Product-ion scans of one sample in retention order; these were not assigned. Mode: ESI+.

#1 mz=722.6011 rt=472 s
ions <- data.frame(mz = c(104.0335, 105.0401, 495.2586, 552.3385, 599.5839, 600.5114, 685.4385, 686.4420, 719.4590, 719.5503, 719.6614, 720.5589, 720.6712, 722.6033),
  height = c(64, 89, 26, 29, 31, 25, 130, 38, 25, 72, 55, 54, 82, 999))

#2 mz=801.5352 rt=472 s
ions <- data.frame(mz = c(581.3169, 757.5034, 773.5316, 783.5247, 798.6730, 799.5569, 799.6331, 801.5345),
  height = c(7, 13, 8, 8, 8, 8, 9, 999))

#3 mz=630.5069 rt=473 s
ions <- data.frame(mz = c(98.0297, 116.0430, 321.2289, 374.2589, 375.2624, 627.4970, 628.5074, 630.5063),
  height = c(34, 182, 31, 999, 251, 50, 34, 135))

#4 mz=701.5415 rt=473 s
ions <- data.frame(mz = c(237.0642, 311.2866, 312.2858, 359.0192, 375.2653, 429.0828, 445.2987, 459.3138, 698.5972, 698.6802, 699.5400, 699.5820, 699.6860, 701.5425),
  height = c(49, 31, 30, 31, 35, 32, 51, 74, 32, 187, 45, 57, 138, 999))

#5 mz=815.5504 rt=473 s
ions <- data.frame(mz = c(138.0870, 535.2733, 578.3090, 771.5143, 772.5295, 797.5402, 798.5382, 812.5718, 813.5671, 813.6187, 813.6647, 815.5497),
  height = c(10, 12, 10, 34, 26, 35, 37, 18, 33, 21, 14, 999))

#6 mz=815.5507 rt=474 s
ions <- data.frame(mz = c(195.0841, 253.1504, 595.3229, 771.5254, 772.5112, 797.5427, 798.5458, 799.5415, 812.6353, 813.5209, 813.5700, 813.6247, 813.7073, 815.5489),
  height = c(10, 9, 10, 48, 17, 47, 28, 12, 11, 20, 20, 21, 15, 999))

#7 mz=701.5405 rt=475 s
ions <- data.frame(mz = c(237.0635, 312.2874, 355.0606, 359.0184, 429.0817, 445.2990, 459.3113, 613.5939, 698.6002, 698.6846, 699.5341, 699.5819, 699.6791, 701.5408),
  height = c(92, 38, 40, 34, 53, 51, 89, 41, 46, 206, 40, 77, 155, 999))

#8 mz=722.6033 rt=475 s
ions <- data.frame(mz = c(104.0331, 105.0406, 495.2625, 551.3286, 552.3305, 607.3914, 608.3967, 663.4562, 685.4376, 686.4418, 719.5626, 719.6593, 720.6718, 722.6013),
  height = c(45, 52, 96, 103, 46, 97, 49, 66, 999, 294, 42, 44, 49, 574))

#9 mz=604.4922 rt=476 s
ions <- data.frame(mz = c(343.2156, 344.2247, 345.2311, 347.2479, 348.2464, 362.2563, 363.2639, 375.2808, 561.3944, 601.4788, 601.5992, 602.4846, 602.5886, 604.4916),
  height = c(79, 23, 34, 174, 25, 76, 28, 28, 21, 97, 23, 57, 48, 999))

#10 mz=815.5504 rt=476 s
ions <- data.frame(mz = c(353.2615, 771.5281, 772.5259, 797.5403, 798.5390, 799.5449, 812.4790, 812.5318, 812.7170, 813.3978, 813.5340, 813.6528, 813.6870, 815.5522),
  height = c(10, 40, 17, 59, 49, 10, 10, 11, 14, 10, 23, 19, 20, 999))

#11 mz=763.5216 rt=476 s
ions <- data.frame(mz = c(101.0422, 102.0470, 102.0984, 607.3953, 643.5645, 760.5812, 760.7021, 761.5336, 761.5719, 761.7042, 763.5184),
  height = c(999, 33, 67, 40, 37, 99, 166, 58, 68, 159, 481))

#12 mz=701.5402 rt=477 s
ions <- data.frame(mz = c(237.0652, 355.0605, 374.2581, 375.2704, 429.0817, 445.2947, 446.3036, 459.3156, 698.5713, 698.6807, 699.5379, 699.5794, 699.6882, 701.5428),
  height = c(70, 53, 34, 40, 57, 98, 27, 77, 40, 261, 38, 41, 96, 999))

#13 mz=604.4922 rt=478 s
ions <- data.frame(mz = c(343.2130, 345.2316, 347.2477, 348.2519, 362.2575, 363.2632, 375.2800, 561.3895, 601.4782, 601.5499, 601.6265, 602.4795, 602.5810, 604.4924),
  height = c(27, 53, 280, 62, 95, 25, 46, 23, 115, 30, 28, 65, 88, 999))

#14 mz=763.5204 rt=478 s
ions <- data.frame(mz = c(101.0420, 102.0446, 105.0405, 745.5096, 760.5710, 760.7027, 761.5406, 761.5779, 761.6949, 763.5169),
  height = c(999, 51, 30, 31, 133, 164, 77, 71, 114, 507))

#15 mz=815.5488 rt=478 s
ions <- data.frame(mz = c(150.0793, 151.0786, 771.5214, 772.5229, 797.5359, 798.5419, 813.5043, 813.5969, 815.5495),
  height = c(22, 10, 36, 23, 47, 39, 9, 24, 999))

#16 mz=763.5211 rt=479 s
ions <- data.frame(mz = c(101.0420, 102.0444, 759.5758, 760.5745, 760.6241, 760.6998, 761.5723, 761.7048, 763.5157),
  height = c(999, 94, 41, 93, 58, 113, 83, 83, 529))

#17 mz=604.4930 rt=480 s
ions <- data.frame(mz = c(345.2309, 346.2334, 347.2462, 348.2502, 349.2599, 362.2585, 363.2622, 375.2778, 561.3876, 601.4803, 601.6394, 602.4808, 602.5811, 604.4920),
  height = c(79, 19, 392, 71, 19, 87, 23, 47, 32, 103, 18, 69, 56, 999))

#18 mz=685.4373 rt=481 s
ions <- data.frame(mz = c(683.5212, 685.4374),
  height = c(10, 999))

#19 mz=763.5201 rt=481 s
ions <- data.frame(mz = c(101.0415, 102.0454, 102.0986, 760.5808, 760.6948, 761.5257, 761.5880, 761.6980, 763.5190),
  height = c(999, 42, 34, 83, 84, 33, 57, 73, 241))

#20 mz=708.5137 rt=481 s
ions <- data.frame(mz = c(439.2000, 440.2025, 495.2636, 496.2669, 551.3275, 552.3309, 553.3339, 607.3922, 608.3954, 609.4022, 663.4544, 664.4575, 665.4597, 705.6425),
  height = c(134, 58, 775, 237, 999, 317, 102, 802, 368, 59, 621, 341, 76, 87))

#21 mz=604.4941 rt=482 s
ions <- data.frame(mz = c(142.9134, 331.2075, 345.2326, 346.2343, 347.2469, 348.2487, 349.2547, 362.2557, 561.3883, 601.4766, 601.6386, 602.4836, 602.5651, 604.4957),
  height = c(24, 24, 113, 29, 729, 230, 59, 46, 48, 222, 51, 108, 106, 999))

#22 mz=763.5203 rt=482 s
ions <- data.frame(mz = c(101.0419, 102.0442, 760.5819, 760.7025, 761.5736, 761.7054, 763.5202),
  height = c(999, 50, 80, 57, 46, 47, 195))

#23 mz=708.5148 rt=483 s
ions <- data.frame(mz = c(439.2018, 495.2626, 496.2661, 497.2684, 551.3271, 552.3312, 553.3347, 607.3923, 608.3954, 609.3997, 663.4572, 664.4583, 665.4631, 705.6390),
  height = c(247, 909, 285, 69, 999, 382, 78, 986, 431, 93, 662, 444, 96, 88))

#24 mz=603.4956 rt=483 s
ions <- data.frame(mz = c(111.0908, 142.9160, 345.2308, 346.2284, 347.2474, 348.2527, 375.2892, 561.3892, 600.5583, 600.6350, 601.4775, 601.6088, 601.6375, 603.4964),
  height = c(17, 23, 107, 16, 431, 126, 16, 35, 30, 27, 216, 24, 27, 999))

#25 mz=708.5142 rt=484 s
ions <- data.frame(mz = c(439.2006, 495.2634, 496.2695, 551.3279, 552.3300, 553.3276, 607.3915, 608.3932, 609.3964, 663.4550, 664.4586, 665.4624, 705.6581, 706.6026),
  height = c(119, 870, 303, 999, 350, 73, 942, 311, 117, 755, 472, 81, 90, 53))

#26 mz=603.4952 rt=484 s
ions <- data.frame(mz = c(249.1307, 345.2309, 346.2350, 347.2469, 348.2506, 362.2571, 561.3893, 562.3945, 600.5533, 600.6086, 601.4794, 601.5619, 601.6335, 603.4956),
  height = c(20, 123, 23, 603, 181, 21, 74, 32, 50, 60, 285, 29, 39, 999))

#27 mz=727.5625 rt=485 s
ions <- data.frame(mz = c(685.4370, 686.4410, 687.4444, 724.6033, 727.5621),
  height = c(999, 424, 102, 33, 47))

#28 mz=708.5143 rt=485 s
ions <- data.frame(mz = c(439.1994, 440.2012, 495.2642, 496.2688, 551.3281, 552.3306, 607.3900, 608.3951, 609.3987, 663.4532, 664.4565, 665.4561, 705.6519, 706.6506),
  height = c(156, 69, 999, 318, 852, 355, 965, 369, 67, 627, 361, 101, 101, 73))

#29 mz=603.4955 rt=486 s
ions <- data.frame(mz = c(197.0654, 345.2300, 346.2298, 347.2466, 348.2466, 349.2497, 561.3862, 562.3992, 600.5685, 600.6035, 601.4820, 601.5884, 601.6340, 603.4938),
  height = c(49, 202, 86, 640, 282, 84, 130, 62, 84, 103, 353, 92, 95, 999))

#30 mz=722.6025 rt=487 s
ions <- data.frame(mz = c(104.0333, 105.0406, 445.2971, 495.2648, 551.3298, 600.5307, 607.3957, 685.4372, 686.4404, 719.5235, 719.6529, 720.5255, 720.6748, 722.6025),
  height = c(70, 153, 42, 68, 69, 44, 53, 999, 275, 134, 75, 70, 45, 987))

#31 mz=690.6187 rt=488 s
ions <- data.frame(mz = c(687.4433, 687.5405, 688.4448, 688.6172, 690.6162),
  height = c(106, 35, 31, 999, 391))

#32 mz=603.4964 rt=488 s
ions <- data.frame(mz = c(142.9145, 345.2300, 347.2469, 348.2429, 561.3857, 562.3972, 600.4702, 600.5361, 600.6237, 601.3823, 601.4756, 601.5347, 601.6231, 603.4965),
  height = c(56, 93, 355, 263, 197, 63, 67, 81, 136, 75, 323, 97, 132, 999))

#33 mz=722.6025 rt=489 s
ions <- data.frame(mz = c(104.0328, 105.0412, 495.2649, 551.3281, 600.5240, 602.5285, 607.3964, 685.4399, 686.4416, 719.5306, 719.6578, 720.5358, 720.6617, 722.6019),
  height = c(79, 110, 42, 30, 44, 35, 40, 340, 138, 90, 65, 61, 77, 999))

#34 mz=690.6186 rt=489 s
ions <- data.frame(mz = c(687.4423, 687.5632, 688.6177, 690.6194),
  height = c(56, 44, 999, 416))

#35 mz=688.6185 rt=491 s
ions <- data.frame(mz = c(168.0364, 374.2604, 406.3235, 599.5751, 600.5327, 600.5922, 618.5409, 685.4365, 685.5558, 685.6678, 686.4409, 686.5468, 686.6756, 688.6182),
  height = c(17, 38, 21, 29, 21, 19, 34, 410, 30, 52, 211, 52, 54, 999))

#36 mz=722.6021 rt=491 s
ions <- data.frame(mz = c(103.0264, 104.0329, 105.0416, 599.5776, 600.5254, 601.5351, 607.3967, 685.4350, 686.4391, 719.5204, 719.6675, 720.5393, 720.6602, 722.6016),
  height = c(26, 64, 161, 27, 57, 30, 26, 313, 104, 138, 60, 91, 74, 999))

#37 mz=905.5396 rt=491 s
ions <- data.frame(mz = c(567.2144, 568.2205, 626.2272, 627.2377, 628.2363, 629.2346, 630.2419, 631.2443, 905.5392),
  height = c(153, 54, 198, 999, 391, 308, 86, 38, 208))

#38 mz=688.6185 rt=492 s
ions <- data.frame(mz = c(170.0319, 330.3059, 374.2565, 599.5719, 600.5250, 618.5392, 619.5373, 685.4371, 685.5453, 685.6627, 686.4402, 686.5600, 686.6841, 688.6185),
  height = c(18, 29, 19, 25, 23, 25, 18, 345, 28, 48, 191, 62, 50, 999))

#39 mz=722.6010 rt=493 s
ions <- data.frame(mz = c(104.0333, 105.0412, 551.3335, 599.5765, 600.5287, 601.5281, 652.4194, 685.4372, 686.4431, 719.5244, 719.6566, 720.5338, 720.6641, 722.6023),
  height = c(53, 107, 37, 21, 38, 26, 20, 246, 93, 75, 73, 56, 52, 999))

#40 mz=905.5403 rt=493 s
ions <- data.frame(mz = c(567.2172, 568.2233, 569.2141, 626.2301, 627.2380, 628.2352, 629.2358, 630.2398, 631.2477, 903.5581, 905.5393),
  height = c(173, 48, 69, 203, 999, 405, 367, 123, 31, 35, 213))

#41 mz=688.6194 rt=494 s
ions <- data.frame(mz = c(168.0357, 169.0415, 330.3046, 374.2587, 406.3175, 599.5713, 600.5240, 685.4379, 685.5537, 685.6683, 686.4429, 686.5605, 686.6692, 688.6163),
  height = c(31, 23, 30, 25, 31, 26, 35, 339, 32, 70, 193, 61, 57, 999))

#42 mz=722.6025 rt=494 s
ions <- data.frame(mz = c(104.0332, 105.0408, 295.1385, 495.2561, 600.5261, 602.5311, 685.4351, 686.4382, 687.4566, 719.5282, 719.6573, 720.5361, 720.6690, 722.6005),
  height = c(115, 68, 24, 33, 69, 31, 253, 58, 22, 62, 76, 62, 60, 999))

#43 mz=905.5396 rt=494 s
ions <- data.frame(mz = c(567.2135, 568.2122, 569.2164, 626.2325, 627.2378, 628.2387, 629.2356, 630.2392, 631.2558, 905.5335),
  height = c(125, 51, 77, 178, 999, 559, 394, 137, 30, 140))

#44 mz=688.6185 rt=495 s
ions <- data.frame(mz = c(168.0354, 294.1909, 330.3068, 374.2564, 406.3178, 600.5273, 685.4371, 685.5646, 685.6713, 686.4426, 686.5632, 686.6201, 686.6741, 688.6185),
  height = c(22, 21, 30, 31, 35, 42, 244, 52, 54, 215, 41, 25, 53, 999))

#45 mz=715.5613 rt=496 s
ions <- data.frame(mz = c(137.0350, 374.2584, 445.2969, 446.3008, 459.3180, 711.5806, 712.5502, 712.6956, 713.3737, 713.4431, 713.5300, 713.5689, 713.7026, 715.5618),
  height = c(22, 20, 116, 55, 98, 18, 70, 297, 33, 91, 46, 69, 187, 999))

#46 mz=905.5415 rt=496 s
ions <- data.frame(mz = c(567.2102, 568.2206, 626.2278, 627.2379, 628.2390, 629.2367, 630.2413, 905.5411),
  height = c(107, 50, 155, 999, 400, 414, 111, 182))

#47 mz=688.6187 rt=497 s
ions <- data.frame(mz = c(168.0381, 330.3054, 374.2601, 406.3247, 600.5260, 685.4357, 685.5469, 685.5958, 685.6693, 686.4409, 686.5695, 686.6187, 686.6712, 688.6165),
  height = c(24, 24, 28, 18, 32, 273, 50, 28, 56, 155, 48, 33, 43, 999))

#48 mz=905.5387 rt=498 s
ions <- data.frame(mz = c(567.2167, 568.2131, 569.2212, 626.2284, 627.2358, 628.2397, 629.2377, 630.2378, 905.5403),
  height = c(147, 40, 31, 146, 999, 397, 344, 96, 205))

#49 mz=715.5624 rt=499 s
ions <- data.frame(mz = c(374.2536, 445.2986, 446.3005, 459.3118, 597.4173, 712.5761, 712.6964, 713.3534, 713.4490, 713.5524, 713.5917, 713.6405, 713.7062, 715.5605),
  height = c(41, 166, 32, 57, 42, 98, 421, 40, 133, 64, 56, 64, 238, 999))

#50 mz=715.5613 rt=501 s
ions <- data.frame(mz = c(81.0388, 123.0126, 445.2999, 459.3103, 627.6059, 651.4272, 712.5840, 712.6967, 713.3569, 713.4468, 713.5482, 713.6100, 713.7037, 715.5610),
  height = c(44, 54, 87, 101, 63, 47, 155, 690, 61, 140, 98, 145, 400, 999))

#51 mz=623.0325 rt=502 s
ions <- data.frame(mz = c(331.9438, 393.9640, 415.9673, 455.9829, 475.9896, 477.9860, 540.0046, 541.0090, 558.0161, 619.5106, 619.5988, 620.5119, 620.6078, 623.0314),
  height = c(115, 278, 144, 198, 256, 386, 968, 102, 295, 103, 140, 108, 143, 999))

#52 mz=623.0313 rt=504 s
ions <- data.frame(mz = c(393.9631, 413.9709, 415.9709, 455.9852, 475.9866, 477.9846, 540.0042, 541.0085, 558.0174, 619.5167, 620.5042, 620.6103, 621.4167, 623.0309),
  height = c(126, 112, 102, 118, 190, 263, 760, 136, 247, 78, 78, 149, 76, 999))

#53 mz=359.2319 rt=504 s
ions <- data.frame(mz = c(357.2207, 359.2309),
  height = c(62, 999))

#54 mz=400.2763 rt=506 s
ions <- data.frame(mz = c(209.0606, 364.3125, 398.2152, 398.3185, 400.2751),
  height = c(55, 146, 49, 62, 999))

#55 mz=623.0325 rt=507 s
ions <- data.frame(mz = c(331.9428, 393.9635, 413.9732, 415.9667, 455.9837, 475.9908, 477.9846, 540.0029, 558.0175, 619.5992, 620.5851, 620.6011, 621.4062, 623.0320),
  height = c(120, 245, 116, 83, 162, 158, 303, 856, 299, 162, 151, 161, 84, 999))

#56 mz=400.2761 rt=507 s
ions <- data.frame(mz = c(123.0138, 197.0645, 237.0976, 253.0899, 364.3120, 398.3661, 400.2756),
  height = c(59, 67, 45, 67, 76, 49, 999))

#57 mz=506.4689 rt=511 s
ions <- data.frame(mz = c(181.0246, 197.0628, 209.0602, 223.0807, 235.1148, 237.0962, 323.1335, 434.3716, 435.3803, 436.3812, 490.4355, 503.3705, 504.5088, 506.4692),
  height = c(13, 19, 17, 12, 12, 16, 13, 228, 83, 19, 11, 23, 37, 999))

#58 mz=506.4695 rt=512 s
ions <- data.frame(mz = c(203.0867, 221.0986, 322.2411, 364.2906, 434.3735, 435.3757, 437.1866, 438.2016, 490.4403, 503.3563, 503.4088, 504.4518, 504.5128, 506.4696),
  height = c(12, 13, 16, 16, 236, 59, 12, 13, 12, 14, 14, 13, 33, 999))

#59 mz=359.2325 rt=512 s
ions <- data.frame(mz = c(359.2314),
  height = c(999))

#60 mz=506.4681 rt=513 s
ions <- data.frame(mz = c(123.0169, 179.0490, 211.0826, 237.0990, 279.1442, 322.2431, 364.2906, 434.3722, 435.3760, 437.1936, 503.5110, 504.4557, 504.5068, 506.4690),
  height = c(18, 14, 14, 15, 14, 22, 14, 272, 133, 12, 13, 18, 21, 999))

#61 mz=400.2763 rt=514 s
ions <- data.frame(mz = c(364.3167, 400.2760),
  height = c(75, 999))

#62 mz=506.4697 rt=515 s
ions <- data.frame(mz = c(123.0166, 134.0721, 193.0672, 322.2461, 434.3740, 435.3771, 436.3790, 447.2663, 503.3556, 503.4023, 503.5213, 504.4482, 504.5072, 506.4690),
  height = c(20, 23, 18, 26, 266, 77, 28, 19, 29, 17, 28, 35, 35, 999))

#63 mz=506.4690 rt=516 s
ions <- data.frame(mz = c(181.0647, 306.2110, 364.2952, 434.3727, 435.3749, 436.3763, 437.1924, 445.3611, 449.2876, 503.3371, 504.3643, 504.4589, 504.5121, 506.4686),
  height = c(21, 16, 16, 339, 99, 19, 24, 13, 14, 18, 17, 43, 50, 999))

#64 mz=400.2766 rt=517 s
ions <- data.frame(mz = c(137.0340, 197.0618, 211.0788, 237.0970, 267.1070, 364.3142, 400.2762),
  height = c(53, 45, 58, 83, 44, 52, 999))

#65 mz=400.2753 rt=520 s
ions <- data.frame(mz = c(123.0179, 183.0422, 364.3138, 365.3187, 400.2760),
  height = c(68, 54, 137, 42, 999))

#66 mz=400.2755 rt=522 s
ions <- data.frame(mz = c(123.0140, 237.0952, 364.3125, 400.2765),
  height = c(50, 53, 52, 999))

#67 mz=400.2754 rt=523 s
ions <- data.frame(mz = c(137.0321, 179.0826, 197.0574, 209.0574, 267.1187, 364.3147, 400.2751),
  height = c(37, 39, 39, 69, 49, 106, 999))

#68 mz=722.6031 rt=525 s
ions <- data.frame(mz = c(104.0325, 105.0411, 600.5336, 601.5344, 602.5231, 603.5260, 685.4340, 686.4379, 686.4755, 719.3578, 719.5617, 719.6482, 720.6659, 722.6028),
  height = c(101, 112, 40, 20, 18, 18, 90, 32, 27, 16, 30, 79, 58, 999))

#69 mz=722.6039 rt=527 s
ions <- data.frame(mz = c(104.0324, 105.0413, 106.0477, 599.5731, 600.5262, 600.5781, 601.5367, 602.5312, 685.4367, 686.4409, 719.5652, 719.6619, 720.6714, 722.6038),
  height = c(118, 113, 25, 22, 56, 29, 43, 40, 112, 42, 24, 108, 70, 999))

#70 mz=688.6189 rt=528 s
ions <- data.frame(mz = c(168.0364, 224.1022, 330.3046, 406.3176, 599.5760, 600.5272, 601.5291, 618.5360, 685.4359, 685.5886, 685.6651, 686.4404, 686.6725, 688.6182),
  height = c(23, 22, 27, 40, 30, 47, 34, 42, 116, 19, 54, 70, 45, 999))

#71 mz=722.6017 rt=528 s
ions <- data.frame(mz = c(104.0333, 105.0414, 599.5845, 600.5250, 600.5775, 601.5261, 602.5256, 685.4349, 686.4464, 719.5721, 719.6538, 720.5828, 720.6616, 722.6020),
  height = c(113, 97, 21, 41, 25, 19, 44, 109, 17, 24, 74, 27, 69, 999))

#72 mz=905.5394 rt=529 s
ions <- data.frame(mz = c(567.2164, 568.2176, 569.2178, 570.2178, 626.2282, 627.2377, 628.2382, 629.2358, 630.2376, 905.5366),
  height = c(152, 74, 50, 31, 272, 999, 377, 385, 137, 208))

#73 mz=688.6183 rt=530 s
ions <- data.frame(mz = c(168.0360, 330.3051, 406.3181, 599.5808, 600.5245, 617.5112, 618.5351, 685.4373, 685.6807, 686.4396, 686.5391, 686.6110, 686.6746, 688.6188),
  height = c(23, 27, 21, 24, 38, 14, 26, 121, 38, 68, 15, 29, 45, 999))

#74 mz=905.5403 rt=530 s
ions <- data.frame(mz = c(567.2116, 568.2187, 569.2092, 626.2296, 627.2373, 628.2399, 629.2358, 630.2405, 905.5365),
  height = c(174, 75, 50, 212, 999, 502, 422, 94, 242))

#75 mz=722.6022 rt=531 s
ions <- data.frame(mz = c(104.0323, 105.0414, 267.1068, 599.5762, 600.5323, 601.5331, 685.4400, 686.4424, 719.5186, 719.5786, 719.6607, 720.5606, 720.6685, 722.6011),
  height = c(69, 109, 15, 16, 44, 18, 104, 34, 21, 26, 63, 28, 51, 999))

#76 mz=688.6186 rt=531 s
ions <- data.frame(mz = c(155.0283, 168.0387, 330.3081, 350.2505, 378.2841, 406.3174, 599.5807, 600.5186, 618.5220, 685.4359, 685.6717, 686.4379, 686.6766, 688.6194),
  height = c(18, 27, 43, 17, 17, 27, 28, 20, 19, 133, 56, 89, 52, 999))

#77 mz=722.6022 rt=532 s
ions <- data.frame(mz = c(104.0328, 105.0410, 106.0446, 258.0930, 599.5710, 600.5294, 685.4357, 686.4401, 719.5544, 719.6671, 720.5311, 720.6269, 720.6654, 722.6034),
  height = c(103, 162, 17, 18, 29, 34, 95, 55, 32, 78, 18, 49, 77, 999))

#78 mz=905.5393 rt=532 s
ions <- data.frame(mz = c(567.2143, 568.2184, 569.2120, 626.2297, 627.2374, 628.2385, 629.2352, 630.2358, 905.5402),
  height = c(218, 68, 69, 181, 999, 432, 456, 139, 208))

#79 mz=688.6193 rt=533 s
ions <- data.frame(mz = c(155.0276, 168.0350, 169.0440, 330.3087, 406.3192, 599.5723, 600.5250, 618.5360, 685.4367, 685.6670, 686.4403, 686.6069, 686.6771, 688.6193),
  height = c(26, 27, 22, 34, 25, 36, 26, 31, 127, 60, 65, 27, 55, 999))

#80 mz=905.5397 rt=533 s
ions <- data.frame(mz = c(567.2156, 568.2224, 569.2134, 626.2308, 627.2376, 628.2385, 629.2375, 630.2420, 905.5397),
  height = c(162, 59, 50, 208, 999, 374, 314, 150, 202))

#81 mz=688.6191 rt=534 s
ions <- data.frame(mz = c(155.0268, 168.0373, 169.0464, 330.3064, 406.3198, 422.3506, 600.5339, 618.5320, 685.4385, 685.6705, 686.4427, 686.6141, 686.6835, 688.6174),
  height = c(31, 24, 26, 35, 31, 23, 28, 28, 114, 46, 73, 32, 33, 999))

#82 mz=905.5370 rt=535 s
ions <- data.frame(mz = c(567.2159, 568.2207, 569.2147, 570.2107, 626.2324, 627.2382, 628.2456, 629.2363, 630.2399, 905.5375),
  height = c(265, 80, 92, 31, 250, 999, 387, 380, 97, 274))

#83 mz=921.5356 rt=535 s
ions <- data.frame(mz = c(553.2455, 554.2486, 583.2128, 625.2225, 626.2228, 627.2210, 641.2636, 642.2296, 642.2677, 643.2315, 644.2377, 645.2358, 919.5656, 921.5342),
  height = c(368, 241, 132, 999, 334, 395, 268, 115, 145, 619, 244, 198, 217, 176))

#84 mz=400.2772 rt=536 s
ions <- data.frame(mz = c(123.0160, 181.0636, 209.0627, 255.1074, 267.1106, 364.3109, 398.1990, 400.2750),
  height = c(68, 57, 42, 95, 50, 104, 56, 999))

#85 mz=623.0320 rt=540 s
ions <- data.frame(mz = c(331.9432, 393.9621, 413.9723, 415.9681, 455.9842, 475.9903, 477.9837, 540.0044, 558.0145, 619.5998, 620.5748, 620.6116, 621.4179, 623.0327),
  height = c(118, 170, 186, 130, 119, 172, 264, 990, 268, 123, 94, 156, 134, 999))

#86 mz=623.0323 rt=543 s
ions <- data.frame(mz = c(331.9457, 393.9651, 413.9708, 415.9681, 455.9828, 475.9898, 477.9850, 540.0045, 541.0098, 558.0132, 619.5953, 620.6068, 621.4111, 623.0328),
  height = c(93, 132, 120, 152, 181, 175, 313, 859, 110, 266, 97, 186, 172, 999))

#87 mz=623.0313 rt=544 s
ions <- data.frame(mz = c(331.9476, 393.9621, 413.9744, 415.9676, 455.9846, 475.9887, 477.9846, 540.0045, 541.0081, 558.0147, 619.6016, 620.5903, 621.4167, 623.0326),
  height = c(99, 125, 95, 90, 159, 144, 324, 793, 99, 280, 95, 86, 135, 999))

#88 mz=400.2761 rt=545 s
ions <- data.frame(mz = c(397.3181, 400.2753),
  height = c(50, 999))

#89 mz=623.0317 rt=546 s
ions <- data.frame(mz = c(331.9414, 393.9636, 413.9689, 415.9698, 455.9824, 475.9886, 477.9850, 540.0043, 541.0055, 558.0155, 619.5977, 620.5995, 621.4120, 623.0327),
  height = c(144, 218, 156, 122, 193, 169, 313, 876, 128, 266, 102, 124, 106, 999))

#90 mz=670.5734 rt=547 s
ions <- data.frame(mz = c(283.2513, 284.2557, 311.2830, 312.2902, 374.2590, 375.2652, 585.5599, 586.5786, 650.5514, 651.5570, 667.5956, 668.5641, 668.6221, 670.5745),
  height = c(349, 65, 358, 81, 391, 72, 34, 39, 44, 34, 59, 166, 221, 999))

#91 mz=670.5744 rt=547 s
ions <- data.frame(mz = c(191.0524, 283.2512, 284.2556, 311.2827, 312.2886, 374.2600, 375.2649, 585.5612, 650.5477, 651.5578, 667.6074, 668.5625, 668.6255, 670.5748),
  height = c(46, 365, 81, 278, 81, 475, 115, 35, 80, 45, 61, 255, 189, 999))

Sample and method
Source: Lyngbya semiplena
Instrument: impact HD
Material: cyanobacterial biomass
Extract: dichloromethane-methanol (2:1)
Setting: Panama
Data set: Moorena bouillonii extracts
Keywords: Cyanobacterium, Moorena bouillonii
